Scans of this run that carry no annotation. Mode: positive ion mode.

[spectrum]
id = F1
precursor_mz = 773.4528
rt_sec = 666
peak_mz & RelativeIntensity \\
637.4810 & 100 \\
638.4841 & 48 \\
639.4850 & 11 \\

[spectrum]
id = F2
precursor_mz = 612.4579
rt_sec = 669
peak_mz & RelativeIntensity \\
370.2334 & 49 \\
371.2383 & 11 \\
609.4234 & 21 \\
610.4272 & 7 \\
612.4581 & 100 \\

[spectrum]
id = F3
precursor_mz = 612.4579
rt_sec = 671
peak_mz & RelativeIntensity \\
287.1962 & 2 \\
348.2503 & 3 \\
370.2313 & 57 \\
371.2379 & 15 \\
609.4229 & 7 \\
610.4262 & 2 \\
612.4567 & 100 \\

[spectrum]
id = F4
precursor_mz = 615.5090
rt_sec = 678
peak_mz & RelativeIntensity \\
356.2206 & 5 \\
373.2797 & 39 \\
374.2824 & 8 \\
560.5041 & 68 \\
561.5008 & 13 \\
612.4556 & 8 \\
613.4644 & 8 \\
615.5052 & 100 \\

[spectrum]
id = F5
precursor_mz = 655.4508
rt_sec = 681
peak_mz & RelativeIntensity \\
587.4658 & 100 \\
588.4668 & 39 \\
589.4720 & 9 \\

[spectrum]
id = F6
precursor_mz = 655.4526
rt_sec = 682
peak_mz & RelativeIntensity \\
90.9762 & 8 \\
158.9669 & 3 \\
587.4643 & 100 \\
588.4709 & 37 \\
589.4697 & 11 \\
652.5753 & 4 \\

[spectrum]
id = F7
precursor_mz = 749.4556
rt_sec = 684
peak_mz & RelativeIntensity \\
90.9762 & 4 \\
613.4793 & 100 \\
614.4828 & 38 \\
615.4877 & 12 \\

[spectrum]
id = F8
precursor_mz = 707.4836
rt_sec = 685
peak_mz & RelativeIntensity \\
639.4946 & 100 \\
640.4993 & 60 \\
641.5063 & 10 \\

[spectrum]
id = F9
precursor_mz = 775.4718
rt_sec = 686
peak_mz & RelativeIntensity \\
158.9652 & 3 \\
639.4961 & 100 \\
640.5001 & 47 \\
641.5022 & 11 \\

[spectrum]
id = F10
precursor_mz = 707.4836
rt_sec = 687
peak_mz & RelativeIntensity \\
639.4960 & 100 \\
640.4996 & 48 \\
641.5017 & 10 \\

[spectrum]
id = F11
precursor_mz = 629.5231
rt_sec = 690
peak_mz & RelativeIntensity \\
370.2332 & 3 \\
387.2992 & 29 \\
388.3022 & 9 \\
626.4008 & 2 \\
626.4736 & 3 \\
629.5223 & 100 \\

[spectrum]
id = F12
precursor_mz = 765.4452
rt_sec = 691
peak_mz & RelativeIntensity \\
639.4941 & 100 \\
640.4988 & 45 \\
641.5021 & 13 \\
763.8414 & 4 \\

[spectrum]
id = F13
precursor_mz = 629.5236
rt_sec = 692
peak_mz & RelativeIntensity \\
387.3000 & 36 \\
388.3027 & 9 \\
629.5223 & 100 \\

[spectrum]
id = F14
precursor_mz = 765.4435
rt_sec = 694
peak_mz & RelativeIntensity \\
359.2545 & 8 \\
639.4948 & 100 \\
640.5069 & 46 \\
641.5059 & 17 \\
763.4984 & 5 \\
763.8410 & 7 \\

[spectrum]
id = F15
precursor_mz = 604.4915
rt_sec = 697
peak_mz & RelativeIntensity \\
362.2674 & 11 \\
363.2698 & 4 \\
601.4679 & 4 \\
601.5228 & 2 \\
602.4840 & 4 \\
604.4904 & 100 \\

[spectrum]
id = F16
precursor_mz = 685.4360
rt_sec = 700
peak_mz & RelativeIntensity \\
685.4362 & 100 \\

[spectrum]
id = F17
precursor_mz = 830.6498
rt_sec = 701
peak_mz & RelativeIntensity \\
158.9645 & 8 \\
165.1115 & 17 \\
166.1072 & 12 \\
166.1343 & 5 \\
167.0798 & 5 \\
173.0776 & 4 \\
226.9489 & 9 \\
691.5278 & 17 \\
692.5253 & 8 \\
693.5469 & 5 \\
828.5842 & 5 \\
829.0597 & 8 \\
830.6496 & 100 \\

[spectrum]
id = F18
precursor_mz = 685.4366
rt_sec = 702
peak_mz & RelativeIntensity \\
685.4363 & 100 \\

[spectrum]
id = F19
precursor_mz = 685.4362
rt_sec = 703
peak_mz & RelativeIntensity \\
685.4363 & 100 \\

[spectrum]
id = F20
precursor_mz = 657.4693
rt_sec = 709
peak_mz & RelativeIntensity \\
90.9763 & 8 \\
226.9482 & 5 \\
413.2745 & 6 \\
589.4797 & 100 \\
590.4818 & 36 \\
591.4890 & 14 \\
655.4294 & 5 \\
655.5051 & 14 \\

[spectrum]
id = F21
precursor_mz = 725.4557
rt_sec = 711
peak_mz & RelativeIntensity \\
226.9555 & 5 \\
589.4852 & 46 \\
590.4820 & 22 \\
591.4823 & 4 \\
685.4355 & 100 \\
686.4353 & 40 \\
687.4428 & 6 \\

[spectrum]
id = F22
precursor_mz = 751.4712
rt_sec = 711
peak_mz & RelativeIntensity \\
158.9646 & 4 \\
615.4970 & 100 \\
616.4991 & 43 \\
617.5067 & 10 \\

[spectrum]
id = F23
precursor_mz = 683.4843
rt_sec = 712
peak_mz & RelativeIntensity \\
615.4956 & 100 \\
616.4986 & 39 \\
617.4980 & 7 \\

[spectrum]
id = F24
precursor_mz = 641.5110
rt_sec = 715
peak_mz & RelativeIntensity \\
641.3416 & 2 \\
641.4028 & 3 \\
641.5120 & 100 \\

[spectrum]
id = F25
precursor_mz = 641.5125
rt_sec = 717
peak_mz & RelativeIntensity \\
283.2635 & 1 \\
641.5115 & 100 \\

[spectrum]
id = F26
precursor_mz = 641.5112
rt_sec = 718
peak_mz & RelativeIntensity \\
363.2876 & 2 \\
641.5112 & 100 \\

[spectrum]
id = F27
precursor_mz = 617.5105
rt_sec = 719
peak_mz & RelativeIntensity \\
313.2693 & 3 \\
337.2725 & 13 \\
455.9825 & 4 \\
475.9905 & 4 \\
477.9887 & 4 \\
540.0081 & 13 \\
558.0200 & 7 \\
559.5164 & 5 \\
615.4233 & 3 \\
615.4950 & 100 \\
615.5786 & 93 \\
617.5020 & 10 \\

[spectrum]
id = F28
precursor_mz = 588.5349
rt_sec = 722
peak_mz & RelativeIntensity \\
252.6873 & 3 \\
588.5325 & 100 \\

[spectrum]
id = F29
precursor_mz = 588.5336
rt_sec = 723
peak_mz & RelativeIntensity \\
264.2664 & 1 \\
588.5331 & 100 \\

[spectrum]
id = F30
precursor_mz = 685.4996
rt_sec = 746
peak_mz & RelativeIntensity \\
617.5105 & 100 \\
618.5121 & 30 \\
619.5236 & 7 \\
683.4402 & 6 \\

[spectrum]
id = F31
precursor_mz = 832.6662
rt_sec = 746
peak_mz & RelativeIntensity \\
829.5553 & 3 \\
832.6646 & 100 \\

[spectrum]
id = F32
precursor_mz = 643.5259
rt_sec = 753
peak_mz & RelativeIntensity \\
640.4428 & 4 \\
643.5277 & 100 \\

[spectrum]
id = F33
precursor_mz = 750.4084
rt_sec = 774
peak_mz & RelativeIntensity \\
709.3799 & 100 \\
710.3850 & 45 \\
711.3782 & 40 \\
712.3788 & 14 \\

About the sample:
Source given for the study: food metagenome
Mass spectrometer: maXis
Sample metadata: extract: ethanol; method: C18 reversed-phase UHPLC, maXis Impact, positive mode; material: turkey
Project: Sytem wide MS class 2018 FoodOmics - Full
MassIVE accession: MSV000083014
